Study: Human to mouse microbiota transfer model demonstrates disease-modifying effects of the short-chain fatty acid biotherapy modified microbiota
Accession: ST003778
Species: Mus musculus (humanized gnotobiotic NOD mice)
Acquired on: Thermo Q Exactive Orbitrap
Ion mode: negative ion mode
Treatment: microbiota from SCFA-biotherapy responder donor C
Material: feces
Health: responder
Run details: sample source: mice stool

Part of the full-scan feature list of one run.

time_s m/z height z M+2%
756 531.1495 4.1e5 - -
756 193.0353 3.3e5 - -
757 188.9391 2.5e6 - -
757 213.0878 1.1e6 - -
757 325.1008 1.1e6 - -
757 249.0049 4.1e5 - -
757 291.0728 2.7e5 - -
757 114.0474 2.4e5 - -
757 132.0301 2.4e5 - -
758 184.9677 2.4e6 - -
758 257.0776 7.9e5 - -
758 292.1049 6.6e5 - -
758 252.0875 4.0e5 - -
758 244.0208 3.4e5 - -
758 275.0229 2.7e5 - -
759 360.1603 1.2e6 1 -
759 352.0425 1.1e6 1 -
759 120.0697 7.1e5 - -
759 123.0561 4.4e5 - -
759 321.0283 2.3e5 - -
760 163.0610 1.5e6 - -
760 300.1200 1.5e6 1 -
760 366.1148 5.0e5 - -
760 215.0671 4.2e5 - -
760 255.0983 3.6e5 - -
760 364.1150 2.8e5 - -
760 382.1396 2.5e5 - -
760 374.0240 2.4e5 - -
760 463.1941 2.3e5 - -
760 122.9750 2.3e5 - -
761 158.0820 1.4e6 - -
761 266.0779 9.6e5 - -
761 287.0518 9.0e5 - -
761 155.0018 6.6e5 - -
761 268.0828 6.0e5 - -
761 89.0241 4.2e5 - -
761 276.0733 4.1e5 - -
761 225.0496 2.9e5 - -
761 132.5353 2.6e5 - -
761 208.0704 2.5e5 - -
761 271.1297 2.5e6 - -
761 166.9572 2.3e6 - -
761 297.1203 7.4e5 - -
761 289.1402 6.4e5 - -
761 451.3283 5.2e5 - -
761 293.1115 4.2e5 - -
761 340.1004 2.7e5 - -
761 327.0870 2.3e5 - -
762 168.0776 1.6e6 1 -
762 381.1390 9.4e5 - -
762 198.0395 4.0e5 - -
762 278.0452 3.9e5 - -
762 370.1255 3.6e5 - -
762 439.1565 3.1e5 - -
762 385.1610 3.1e5 - -
762 203.0924 2.4e5 - -
763 203.0671 1.7e6 - -
763 321.0823 1.1e6 - -
763 286.1883 6.0e5 - -
763 192.0592 4.4e5 - -
763 253.1306 2.7e5 - -
764 196.0725 1.3e6 - -
764 272.1335 3.2e5 - -
764 739.4948 2.4e5 - -
765 206.9497 9.6e5 - -
765 287.1245 4.5e5 - -
765 283.0931 4.2e5 - -
765 267.0252 3.7e5 - -
765 213.0073 3.7e5 - -
765 265.0476 3.4e5 3 -
765 156.0778 3.1e5 - -
765 403.0869 3.1e5 - -
765 129.0556 2.4e5 - -
765 559.1857 2.3e5 - -
766 94.9804 1.8e6 - -
766 178.0719 1.4e6 - -
766 343.1021 6.3e5 - -
766 199.0281 5.1e5 - -
766 234.0355 4.8e5 - -
766 373.1247 4.5e5 - -
767 245.0429 2.2e6 - -
767 797.1562 1.4e6 1 -
767 299.0883 9.4e5 1 -
767 152.0827 5.6e5 - -
767 347.1109 4.9e5 - -
767 355.1503 3.0e5 - -
767 250.1294 2.8e5 - -
767 218.1032 2.7e5 - -
767 300.0075 2.3e5 - -
768 194.0432 2.4e6 - -
768 302.0878 1.9e6 1 -
768 122.0246 1.2e6 - -
768 318.0820 5.9e5 - -
768 218.0546 3.6e5 - -
768 335.1471 3.0e5 - -
768 321.0651 2.9e5 - -
768 169.0174 2.4e5 - -
769 296.0999 2.6e6 1 14
769 313.0564 1.0e6 - -
769 304.0664 3.4e5 - -
769 391.1346 2.5e5 - -
769 160.0286 2.5e5 - -
771 325.0783 3.8e5 - -
771 799.1605 2.5e5 - -
771 94.9804 1.9e6 - -
771 258.1820 4.9e5 - -
771 224.0673 3.6e5 - -
771 317.0779 3.4e5 - -
771 217.0464 2.4e5 - -
772 154.0619 7.7e5 - -
772 311.0767 3.3e5 - -
772 188.9951 2.6e5 - -
773 205.0352 1.0e6 - -
773 162.0770 9.7e5 - -
773 246.0615 7.1e5 - -
773 193.0715 5.9e5 - -
773 194.0821 4.1e5 - -
773 357.0762 3.9e5 - -
773 713.4720 3.7e5 - -
773 368.0982 2.8e5 - -
773 144.0301 2.7e5 - -
774 154.0144 2.7e6 - -
774 129.0192 1.3e6 - -
774 281.0660 8.2e5 - -
774 126.9048 6.8e5 - -
774 188.0562 5.1e5 - -
774 330.1305 2.8e5 - -
774 170.0570 2.5e5 - -
774 222.0074 2.3e5 - -
775 190.0719 8.1e5 - -
775 110.0245 6.4e5 - -
775 273.1210 2.3e5 - -
775 328.1025 2.3e5 - -
776 319.1148 4.0e5 - -
776 180.0785 2.6e5 - -
777 158.1184 2.2e6 1 -
777 304.1022 9.6e5 1 -
777 284.0756 7.4e5 - -
777 348.0810 5.4e5 - -
777 148.0767 5.4e5 - -
777 159.0297 4.3e5 - -
777 139.0377 2.5e5 - -
778 167.0208 2.4e6 1 -
778 405.0704 1.8e6 - -
778 284.0443 8.6e5 - -
778 197.0678 4.5e5 - -
778 144.1028 4.1e5 - -
778 183.0274 3.5e5 - -
778 222.0981 2.8e5 - -
779 99.0449 6.0e5 - -
779 307.0965 4.6e5 - -
779 165.0545 4.6e5 - -
779 363.1862 4.2e5 - -
779 206.1032 4.2e5 - -
780 94.9804 1.9e6 - -
780 152.9956 1.6e6 - -
780 359.0888 6.9e5 - -
780 327.1027 5.7e5 - -
780 189.0029 2.4e5 - -
780 113.0355 6.1e5 - -
780 185.0123 2.8e5 - -
780 151.0400 2.5e5 - -
780 305.0305 2.4e5 - -
781 343.0309 1.5e6 1 -
781 165.0549 6.6e5 - -
781 242.0411 6.2e5 - -
781 132.0664 4.4e5 - -
781 384.1649 2.4e5 - -
782 202.0485 2.2e6 1 -
782 362.1829 2.0e6 - -
782 242.0666 1.1e6 - -
782 282.1088 9.6e5 - -
782 288.1216 7.5e5 - -
782 328.1333 5.3e5 - -
782 269.0460 4.1e5 - -
782 151.0611 3.4e5 - -
782 204.0875 2.8e5 - -
783 202.0719 1.5e6 - -
783 539.1035 4.0e5 - -
783 360.0919 2.9e5 - -
784 220.0614 7.3e5 - -
784 280.1043 4.4e5 - -
784 365.0123 3.5e5 - -
784 339.0718 2.6e5 - -
785 204.0510 9.3e5 - -
785 428.1419 8.6e5 1 -
785 345.1044 4.9e5 - -
785 187.0224 4.2e5 - -
785 159.0661 3.9e5 - -
785 241.0313 3.2e5 - -
785 386.1298 3.1e5 - -
785 230.1144 2.5e5 - -
786 258.1087 1.1e6 - -
786 190.0936 1.1e6 - -
786 275.1082 4.8e5 - -
786 318.0655 2.4e5 - -
787 245.1140 8.1e5 - -
787 296.0867 5.2e5 - -
787 281.0882 4.4e5 - -
787 427.1462 3.6e5 - -
788 228.0987 3.4e5 - -
788 211.0011 3.4e5 - -
788 269.0780 2.9e5 - -
789 180.9810 1.1e6 - -
789 179.0824 5.7e5 - -
789 179.0719 4.6e5 - -
789 279.0959 2.7e5 - -
789 223.0224 2.7e5 - -
789 253.0824 2.6e5 - -
789 263.0384 2.6e5 - -
790 295.1035 9.0e5 - -
790 403.1028 3.7e5 - -
790 300.0718 5.3e5 - -
790 359.1192 4.4e5 - -
790 246.0440 3.4e5 - -
790 306.0910 2.9e5 - -
790 475.1656 2.4e5 - -
790 468.1716 2.3e5 - -
791 201.0392 2.2e6 - -
791 94.9804 2.0e6 - -
791 182.9966 8.8e5 - -
791 229.0827 7.6e5 - -
791 285.1090 5.2e5 - -
791 401.0719 4.9e5 - -
791 293.0450 4.3e5 - -
791 256.0591 4.2e5 - -
791 356.0587 2.5e5 - -
791 355.1627 2.5e5 - -
791 283.0789 2.3e5 - -
791 503.1604 2.3e5 - -
792 234.0615 5.0e5 - -
792 634.1060 5.0e5 1 -
792 179.0396 4.3e5 - -
792 179.0855 3.8e5 - -
792 185.0566 2.7e5 - -
792 314.1009 2.5e5 - -
792 397.1607 2.4e5 - -
793 305.0876 2.3e6 - -
793 767.1457 9.3e5 - -
793 164.0389 6.6e5 - -
793 255.0426 6.3e5 3 -
793 400.1467 4.3e5 1 -
793 377.1086 3.0e5 - -
793 316.5495 2.6e5 - -
794 279.0721 3.6e5 - -
794 322.0931 2.6e5 - -
795 244.0459 1.3e6 - -
795 256.0938 5.0e5 - -
796 411.0577 8.6e5 - -
796 311.0987 3.1e5 - -
797 232.0823 7.8e5 - -
797 287.0892 2.6e5 - -
798 156.9429 8.4e5 - -
798 173.0929 5.6e5 - -
798 391.0749 5.2e5 - -
798 229.0351 2.4e5 - -
799 318.1304 2.2e6 1 -
799 189.0767 5.0e5 - -
799 221.0124 4.7e5 - -
799 365.1348 3.9e5 - -
799 768.1481 3.6e5 - -
799 242.0781 3.3e5 - -
799 165.0287 3.1e5 - -
800 194.0324 6.9e5 - -
800 335.1230 3.5e5 - -
801 115.0035 4.3e5 - -
801 327.1168 3.7e5 - -
801 330.0816 3.5e5 - -
801 165.0259 2.8e5 - -
801 308.0986 2.0e6 - -
801 94.9804 2.0e6 - -
801 174.0769 1.4e6 - -
801 207.0659 3.2e5 - -
801 201.0514 2.3e5 - -
802 394.0591 2.3e5 - -
803 257.1140 2.1e6 - -
803 236.0565 3.6e5 - -
803 125.0242 3.4e5 - -
804 413.1300 3.3e5 - -
804 264.0539 3.2e5 - -
804 309.1020 2.9e5 - -
804 87.0087 2.8e5 - -
804 137.9865 2.7e5 - -
804 254.0781 2.3e5 - -
805 225.0600 3.3e5 - -
806 364.0489 1.4e6 1 61
806 399.1510 2.4e5 - -
807 207.0297 1.5e6 - -
807 224.0926 4.7e5 - -
807 235.0460 3.9e5 - -
807 140.9655 3.3e5 - -
808 418.1466 7.1e5 - -
808 194.0821 6.4e5 - -
808 625.0935 2.8e5 - -
808 253.1305 2.7e5 - -
808 367.0472 2.6e5 - -
808 227.0773 2.3e5 - -
808 208.0248 2.3e5 - -
809 247.0821 1.3e6 - -
809 405.0479 3.6e5 - -
810 325.1152 3.4e5 - -
810 289.0707 3.2e5 - -
810 190.0178 2.6e5 - -
811 334.0772 2.0e6 1 -
811 226.0832 8.3e5 - -
811 224.0200 5.2e5 - -
812 220.0823 7.1e5 - -
812 239.0766 6.1e5 - -
812 321.1680 2.9e5 - -
812 326.0871 2.8e5 - -
812 241.1305 1.9e6 - -
812 163.0247 5.2e5 - -
812 355.1490 5.0e5 - -
813 187.0610 7.2e5 - -
813 407.1575 2.4e5 - -
813 295.1291 2.3e5 - -
814 226.0719 1.0e6 - -
814 273.1456 5.6e5 - -
814 306.1059 5.2e5 - -
814 359.1573 2.5e5 - -
815 303.1387 4.3e5 - -
815 362.1326 3.6e5 - -
815 242.1340 2.4e5 - -
816 275.1248 2.6e6 1 -
816 271.1296 6.6e5 - -
816 195.0079 4.8e5 - -
816 324.1174 3.4e5 - -
816 264.1086 2.7e5 - -
816 242.0339 2.6e5 - -
817 301.1041 2.6e6 1 -
817 341.1540 7.4e5 - -
817 274.0561 3.7e5 - -
818 271.0817 3.4e5 - -
818 405.1505 3.1e5 - -
818 390.1513 2.8e5 - -
818 294.0085 2.6e5 - -
818 201.0878 2.4e5 - -
819 94.9805 2.0e6 - -
820 363.1664 6.9e5 1 -
820 238.0832 6.7e5 - -
820 375.1399 3.1e5 - -
820 264.0724 2.7e5 - -
821 228.0365 9.8e5 - -
821 209.0453 5.1e5 - -
821 303.0615 4.7e5 - -
821 245.0927 3.8e5 - -
821 217.0174 3.2e5 - -
821 266.0684 2.3e5 - -
822 251.0768 1.2e6 - -
822 154.0184 6.1e5 - -
822 206.0396 3.0e5 - -
822 292.1041 3.0e5 - -
822 317.0993 2.7e5 - -
822 289.1049 2.3e5 - -
823 272.0890 1.8e6 1 -
823 212.0563 1.7e6 1 -
823 662.1011 1.2e6 1 -
823 355.1137 7.5e5 1 -
823 333.1314 5.9e5 - -
823 94.0295 4.9e5 - -
823 222.0194 4.6e5 - -
823 134.0472 3.0e5 - -
823 148.0614 2.3e5 - -
823 135.0450 2.3e5 - -
823 368.0374 1.0e6 1 -
823 358.0552 6.1e5 - -
823 211.0011 3.6e5 - -
823 107.0487 3.5e5 - -
823 85.0293 2.9e5 - -
823 327.1316 2.3e5 - -
824 205.0351 2.5e6 - -
824 182.9966 2.0e6 - -
824 250.0451 5.3e5 - -
824 123.0692 3.1e5 - -
824 167.0587 2.4e5 - -
825 174.0406 6.6e5 - -
825 197.0124 3.8e5 - -
826 94.9805 2.1e6 - -
826 286.1052 7.9e5 - -
826 456.1734 4.8e5 - -
826 219.0872 4.1e5 - -
826 409.1348 3.9e5 - -
827 327.0872 2.4e6 1 -
827 459.1724 2.5e5 - -
828 259.0652 4.3e5 - -
828 344.0653 3.4e5 - -
828 343.0611 3.1e5 - -
829 163.0399 5.6e5 - -
829 152.0352 4.9e5 - -
830 239.1148 1.3e6 1 -
830 296.0767 1.0e6 1 -
830 516.1009 7.0e5 - -
830 182.0570 5.4e5 - -
830 310.0936 3.0e5 - -
830 250.0825 2.3e5 - -
831 322.1143 4.2e5 - -
832 203.1035 5.1e5 - -
832 268.0488 2.8e5 - -
833 230.0126 5.7e5 - -
833 516.6021 3.9e5 - -
